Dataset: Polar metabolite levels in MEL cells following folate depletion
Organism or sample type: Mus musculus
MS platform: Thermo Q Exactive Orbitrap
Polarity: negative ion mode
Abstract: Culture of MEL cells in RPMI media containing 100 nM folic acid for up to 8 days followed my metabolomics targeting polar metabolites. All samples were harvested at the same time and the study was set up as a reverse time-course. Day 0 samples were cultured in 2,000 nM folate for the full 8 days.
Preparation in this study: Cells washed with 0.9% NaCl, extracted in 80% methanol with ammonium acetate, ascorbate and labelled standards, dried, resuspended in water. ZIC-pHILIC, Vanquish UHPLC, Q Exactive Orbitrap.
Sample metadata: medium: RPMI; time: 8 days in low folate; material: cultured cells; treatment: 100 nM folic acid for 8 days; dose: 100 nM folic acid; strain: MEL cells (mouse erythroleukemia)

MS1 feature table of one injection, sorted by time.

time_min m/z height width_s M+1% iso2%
2.22 236.093 9.4e4 6 - -
2.22 217.109 8.2e4 6 - -
2.22 201.077 7.7e4 42 - -
2.22 127.113 6.8e4 10 - -
2.22 194.083 5.3e4 15 - -
2.22 231.088 3.3e4 19 - -
2.24 275.093 2.0e5 31 18 -
2.24 448.214 6.0e4 7 - -
2.24 243.161 4.7e4 20 - -
2.24 182.046 3.3e4 19 - -
2.27 228.016 5.6e4 9 - -
2.27 121.077 5.5e4 13 - -
2.27 125.901 4.4e4 22 - -
2.27 223.603 4.2e4 6 - -
2.27 155.035 3.9e4 25 - -
2.29 212.021 3.1e4 13 - -
2.34 146.025 5.5e4 34 - -
2.34 120.973 4.5e4 97 - -
2.34 833.617 2.6e4 20 - -
2.36 130.059 2.2e5 19 - -
2.36 93.035 7.9e4 22 - -
2.36 193.109 7.0e4 16 - -
2.36 105.056 3.1e4 10 - -
2.36 780.545 2.5e4 7 - -
2.39 114.936 9.3e4 10 - -
2.39 125.900 4.1e4 7 - -
2.39 225.077 2.7e4 10 - -
2.41 232.925 2.7e5 12 - -
2.41 310.903 1.0e5 13 - -
2.41 100.041 4.6e4 236 - -
2.44 203.003 2.1e5 9 - -
2.44 155.072 8.7e4 47 - -
2.44 225.161 2.9e4 19 - -
2.46 199.008 2.8e5 13 - -
2.46 114.936 9.5e4 9 - -
2.46 174.955 5.0e4 19 - -
2.48 873.677 5.9e4 89 - -
2.48 125.900 3.5e4 13 - -
2.48 168.031 3.3e4 22 - -
2.48 871.662 2.8e4 22 - -
2.48 148.026 2.7e4 69 - -
2.48 86.025 2.7e4 13 - -
2.48 482.758 2.6e4 16 - -
2.51 195.067 4.2e4 22 - -
2.51 202.055 3.7e4 29 - -
2.51 134.007 3.4e4 15 - -
2.51 214.073 3.1e4 13 - -
2.53 149.001 5.4e5 12 - -
2.53 151.040 2.6e5 12 - -
2.53 137.025 2.0e5 13 - -
2.53 172.992 1.3e5 9 - -
2.53 138.020 1.1e5 20 - -
2.53 179.012 6.0e4 12 - -
2.53 714.513 2.8e4 18 - -
2.56 454.319 9.6e4 45 - -
2.56 211.062 5.8e4 29 - -
2.56 164.036 4.8e4 23 - -
2.58 180.034 7.5e4 15 - -
2.58 195.103 2.7e4 12 - -
2.61 313.080 3.0e4 19 - -
2.63 92.022 1.7e5 12 - -
2.63 74.991 1.4e5 12 - -
2.63 187.062 1.3e5 28 - -
2.63 355.066 6.8e4 18 - -
2.63 113.025 6.2e4 28 - -
2.63 356.173 5.0e4 54 - -
2.63 247.065 4.8e4 28 - -
2.63 93.002 4.0e4 12 - -
2.63 455.322 3.3e4 38 - -
2.63 165.056 2.8e4 15 - -
2.63 126.020 2.7e4 23 - -
2.63 180.016 2.6e4 26 - -
2.66 172.098 6.5e4 32 - -
2.66 245.104 4.3e4 44 - -
2.66 241.073 3.8e4 51 - -
2.66 82.954 3.4e4 56 - -
2.66 143.916 3.1e4 38 - -
2.66 237.150 2.7e4 20 - -
2.68 220.888 4.0e4 111 - -
2.73 116.929 4.9e5 133 - -
2.73 83.014 3.7e5 10 - -
2.73 296.083 5.0e4 18 - -
2.73 125.900 4.3e4 29 - -
2.73 275.169 3.5e4 37 - -
2.73 204.125 3.4e4 12 - -
2.73 203.093 3.3e4 82 - -
2.73 128.072 2.8e4 23 - -
2.73 172.070 2.6e4 13 - -
2.73 138.056 2.6e4 42 - -
2.75 134.048 4.2e5 19 7 -
2.75 181.992 1.8e5 10 - -
2.75 132.057 4.9e4 29 - -
2.75 159.030 4.8e4 26 - -
2.75 124.052 3.2e4 50 - -
2.75 209.083 3.0e4 60 - -
2.75 299.150 2.9e4 18 - -
2.75 307.073 2.9e4 25 - -
2.75 231.088 2.6e4 15 - -
2.78 192.067 6.7e4 34 - -
2.78 173.046 6.6e4 22 - -
2.78 160.044 3.8e4 18 - -
2.80 289.094 1.8e5 18 - -
2.80 125.900 3.8e4 35 - -
2.80 167.072 3.1e4 40 - -
2.80 254.068 3.1e4 7 - -
2.80 273.066 3.0e4 16 - -
2.80 129.067 2.9e4 6 - -
2.83 115.040 4.0e5 21 - -
2.83 310.903 2.0e5 7 - -
2.83 370.870 1.6e5 7 - -
2.83 72.009 1.5e5 9 - -
2.83 194.941 1.2e5 9 - -
2.83 173.958 1.1e5 7 - -
2.83 267.048 9.9e4 15 - -
2.83 292.892 8.9e4 12 - -
2.83 240.029 8.7e4 18 - -
2.83 174.955 7.8e4 12 - -
2.83 233.925 6.9e4 7 - -
2.83 254.907 6.1e4 12 - -
2.83 215.057 5.0e4 54 - -
2.83 174.041 4.6e4 12 - -
2.83 241.120 4.0e4 38 - -
2.83 255.124 3.5e4 85 - -
2.83 112.004 3.5e4 50 - -
2.83 206.014 3.5e4 16 - -
2.83 807.565 2.6e4 22 - -
2.85 171.067 2.6e5 41 - -
2.85 102.020 7.8e4 15 - -
2.85 218.104 5.7e4 16 - -
2.85 182.989 4.0e4 124 - -
2.85 83.025 2.8e4 23 - -
2.85 185.112 2.8e4 10 - -
2.85 874.681 2.6e4 40 - -
2.88 94.950 3.3e4 42 - -
2.88 150.056 2.9e4 34 - -
2.88 144.111 2.6e4 22 - -
2.88 133.030 2.6e4 7 - -
2.90 233.104 1.8e5 38 - -
2.90 255.088 6.7e4 18 - -
2.90 141.020 4.6e4 22 - -
2.90 226.019 3.4e4 9 - -
2.90 205.109 3.3e4 19 - -
2.90 808.606 3.1e4 22 - -
2.90 154.038 2.8e4 45 - -
2.90 280.237 2.7e4 7 - -
2.92 226.997 6.6e4 57 - -
2.92 137.987 4.7e4 21 - -
2.92 385.095 3.2e4 23 - -
2.92 200.174 2.7e4 57 - -
2.95 188.987 9.1e4 10 - -
2.95 309.281 2.7e4 26 - -
2.95 166.015 2.6e4 26 - -
2.95 279.125 2.5e4 20 - -
2.97 273.146 1.8e5 40 - -
2.97 188.093 7.4e4 32 - -
3.00 185.046 4.2e4 42 - -
3.02 190.055 2.6e5 21 10 -
3.02 157.051 1.4e5 29 - -
3.02 158.083 1.1e5 47 - -
3.02 133.087 9.7e4 25 - -
3.02 273.092 8.5e4 35 - -
3.02 108.996 4.1e4 9 - -
3.02 169.051 3.6e4 47 - -
3.02 186.078 3.0e4 22 - -
3.02 395.391 3.0e4 38 - -
3.05 162.961 5.4e4 124 - -
3.05 178.051 4.4e4 23 - -
3.05 297.171 2.8e4 15 - -
3.07 272.884 3.1e4 23 - -
3.07 237.150 2.8e4 13 - -
3.07 460.178 2.8e4 10 - -
3.07 260.929 2.5e4 16 - -
3.10 100.946 4.8e5 10 - -
3.10 243.161 5.0e4 22 - -
3.10 193.087 4.0e4 50 - -
3.10 272.966 3.3e4 6 - -
3.10 247.119 3.3e4 13 - -
3.10 200.942 3.2e4 114 - -
3.10 206.039 3.1e4 22 - -
3.10 157.015 3.1e4 9 - -
3.10 85.066 2.9e4 15 - -
3.10 78.967 2.6e4 9 - -
3.12 448.214 5.5e4 15 - -
3.12 223.603 4.6e4 16 - -
3.12 146.966 3.8e4 72 - -
3.12 105.056 3.4e4 10 - -
3.12 220.179 3.1e4 85 - -
3.12 293.140 2.8e4 19 - -
3.14 161.046 3.6e5 21 - -
3.14 250.948 6.0e4 101 - -
3.14 77.970 4.4e4 216 - -
3.14 213.012 3.3e4 13 - -
3.14 310.879 3.2e4 25 - -
3.14 95.025 3.1e4 15 - -
3.14 210.114 3.1e4 37 - -
3.14 221.104 2.8e4 10 - -
3.14 96.009 2.7e4 25 - -
3.14 125.025 2.6e4 22 - -
3.14 231.088 2.6e4 12 - -
3.17 306.077 6.3e4 237 - -
